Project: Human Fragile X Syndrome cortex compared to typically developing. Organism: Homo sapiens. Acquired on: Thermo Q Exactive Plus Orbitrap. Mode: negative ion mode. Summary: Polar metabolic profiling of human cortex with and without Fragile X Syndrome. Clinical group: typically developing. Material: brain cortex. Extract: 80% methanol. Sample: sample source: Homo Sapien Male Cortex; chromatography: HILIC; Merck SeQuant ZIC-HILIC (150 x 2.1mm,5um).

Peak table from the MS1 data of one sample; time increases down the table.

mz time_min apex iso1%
204.033 12.05 5.8e4 -
74.992 12.10 1.7e5 -
180.957 12.10 6.1e4 -
248.023 12.10 6.0e4 -
88.039 12.13 4.2e5 -
117.018 12.13 1.5e5 -
202.942 12.13 6.2e4 -
158.943 12.15 5.2e4 -
198.923 12.15 4.2e4 -
294.029 12.18 7.7e4 16
156.943 12.18 5.3e4 -
122.966 12.18 4.7e4 -
224.915 12.18 4.2e4 -
145.097 12.20 9.7e4 -
485.199 12.22 1.4e5 23
208.934 12.22 7.2e4 -
88.039 12.25 4.2e5 -
132.867 12.25 1.3e5 -
421.056 12.25 8.7e4 19
240.871 12.27 2.1e5 -
107.035 12.27 2.1e5 -
132.056 12.27 1.2e5 -
148.051 12.27 6.9e4 -
91.029 12.27 6.2e4 -
134.864 12.27 5.6e4 -
157.051 12.27 4.8e4 -
92.024 12.27 4.2e4 -
234.872 12.28 1.3e5 -
318.848 12.28 4.6e4 -
242.873 12.30 9.1e4 -
323.146 12.30 5.5e4 -
131.090 12.32 1.6e5 -
238.870 12.32 1.4e5 -
239.871 12.32 8.3e4 -
89.020 12.32 5.0e4 -
115.075 12.35 2.8e5 -
237.871 12.35 1.4e5 -
123.901 12.35 9.2e4 -
189.003 12.39 2.5e5 -
110.024 12.39 2.2e5 -
96.976 12.39 9.7e4 -
236.870 12.39 8.9e4 -
351.051 12.39 7.8e4 19
89.026 12.39 5.1e4 -
265.045 12.39 4.8e4 -
124.006 12.39 4.2e4 -
143.107 12.42 2.4e5 -
287.039 12.42 5.1e4 -
404.117 12.42 4.7e4 -
286.057 12.44 8.4e4 16
162.892 12.44 4.7e4 -
157.051 12.47 4.9e4 -
433.145 12.47 4.3e4 -
121.028 12.49 3.0e5 -
117.018 12.49 1.6e5 -
145.090 12.49 6.2e4 -
121.051 12.49 5.1e4 -
231.154 12.51 8.5e4 -
265.057 12.52 2.0e5 11
237.124 12.54 4.0e5 -
132.029 12.54 1.1e5 -
185.077 12.54 6.1e4 -
411.150 12.54 5.4e4 -
91.029 12.56 1.1e5 -
92.024 12.56 6.8e4 -
195.050 12.56 5.9e4 -
81.044 12.56 5.1e4 -
445.942 12.56 4.7e4 -
82.040 12.56 4.6e4 -
533.174 12.56 4.4e4 25
175.062 12.56 4.2e4 -
111.008 12.59 2.0e5 -
146.045 12.59 1.5e5 -
185.090 12.59 1.4e5 -
331.184 12.59 1.2e5 -
488.138 12.59 9.8e4 34
265.148 12.59 9.1e4 -
173.008 12.59 8.4e4 -
302.034 12.59 6.3e4 -
302.038 12.59 5.7e4 -
483.986 12.59 4.9e4 -
322.067 12.59 2.7e5 -
424.036 12.59 7.7e4 19
447.942 12.59 6.4e4 19
510.118 12.59 5.6e4 41
342.033 12.59 4.2e4 -
172.061 12.61 1.5e5 -
663.116 12.61 8.7e4 29
685.097 12.61 4.2e4 -
173.117 12.61 4.2e4 -
343.048 12.62 9.6e4 -
216.051 12.64 3.2e5 10
121.028 12.64 2.9e5 -
196.061 12.64 1.5e5 -
358.019 12.64 9.4e4 -
145.103 12.64 8.5e4 -
238.128 12.64 5.1e4 -
219.066 12.64 4.7e4 -
241.054 12.64 2.6e5 11
440.009 12.64 7.0e4 28
502.014 12.64 6.2e4 19
328.048 12.64 4.9e4 -
320.078 12.64 4.6e4 -
444.943 12.64 4.3e4 -
284.041 12.66 2.6e5 -
159.527 12.66 1.7e5 -
440.021 12.66 1.2e5 14
462.004 12.66 1.0e5 14
320.043 12.66 8.5e4 -
320.047 12.66 8.2e4 -
364.026 12.66 1.0e5 15
107.035 12.68 2.1e5 -
203.088 12.68 1.2e5 -
461.990 12.68 7.6e4 -
209.009 12.71 1.0e5 -
145.103 12.73 6.4e4 -
243.081 12.76 5.5e4 -
109.039 12.78 2.7e5 -
313.186 12.78 2.5e5 13
83.024 12.78 1.7e5 -
136.051 12.78 1.0e5 -
92.024 12.78 8.7e4 -
150.066 12.78 7.1e4 -
135.029 12.78 5.9e4 -
95.024 12.78 5.1e4 -
165.018 12.80 1.0e5 -
121.040 12.83 1.5e5 -
121.028 12.85 2.6e5 -
186.078 12.85 6.9e4 -
107.035 12.88 4.4e5 -
132.056 12.88 2.4e5 -
145.051 12.88 1.5e5 -
148.051 12.88 1.3e5 -
131.035 12.88 1.2e5 -
122.035 12.88 1.2e5 -
121.051 12.88 1.0e5 -
163.061 12.88 1.0e5 -
130.040 12.88 1.0e5 -
120.056 12.88 9.6e4 -
118.040 12.88 9.1e4 -
134.035 12.88 9.1e4 -
157.051 12.88 8.5e4 -
133.051 12.88 8.3e4 -
105.045 12.88 8.0e4 -
147.067 12.88 8.0e4 -
175.062 12.88 7.1e4 -
187.062 12.88 6.3e4 -
189.077 12.88 5.5e4 -
160.051 12.88 5.2e4 -
124.051 12.88 4.6e4 -
133.040 12.88 4.5e4 -
177.077 12.88 4.4e4 -
146.071 12.88 4.4e4 -
198.078 12.88 4.2e4 -
125.034 12.88 4.1e4 -
153.066 12.93 4.3e4 -
78.958 12.95 4.5e5 -
341.192 12.95 1.4e5 13
129.091 12.97 1.6e5 -
88.039 13.00 4.5e5 -
123.044 13.02 1.8e5 -
173.094 13.02 6.7e4 -
148.043 13.02 4.6e4 -
293.063 13.03 2.0e5 -
195.086 13.07 4.1e5 -
173.096 13.09 1.2e5 -
391.168 13.09 5.1e4 27
118.050 13.09 4.5e4 -
104.034 13.09 4.3e4 -
132.085 13.12 3.2e5 -
143.107 13.12 2.3e5 -
121.040 13.12 1.6e5 -
213.084 13.12 1.4e5 -
445.193 13.12 9.5e4 -
121.051 13.12 8.6e4 -
157.051 13.12 7.9e4 -
131.076 13.12 5.7e4 -
150.066 13.12 5.3e4 -
147.067 13.12 4.8e4 -
154.061 13.14 3.3e5 -
145.061 13.14 5.5e4 -
173.114 13.14 4.8e4 -
157.080 13.14 4.7e4 -
559.275 13.14 4.4e4 -
95.024 13.14 4.3e4 -
370.202 13.17 1.6e5 -
173.110 13.17 1.3e5 -
132.078 13.17 5.1e4 -
174.101 13.19 2.9e5 7
695.440 13.19 2.6e5 28
619.305 13.19 1.5e5 24
739.392 13.19 4.6e4 -
565.295 13.19 1.2e5 21
169.097 13.21 2.0e5 10
543.296 13.21 1.6e5 35
271.081 13.21 1.2e5 -
385.173 13.21 8.4e4 -
717.422 13.21 5.1e4 43
348.220 13.24 6.6e4 16
88.039 13.26 4.7e5 -
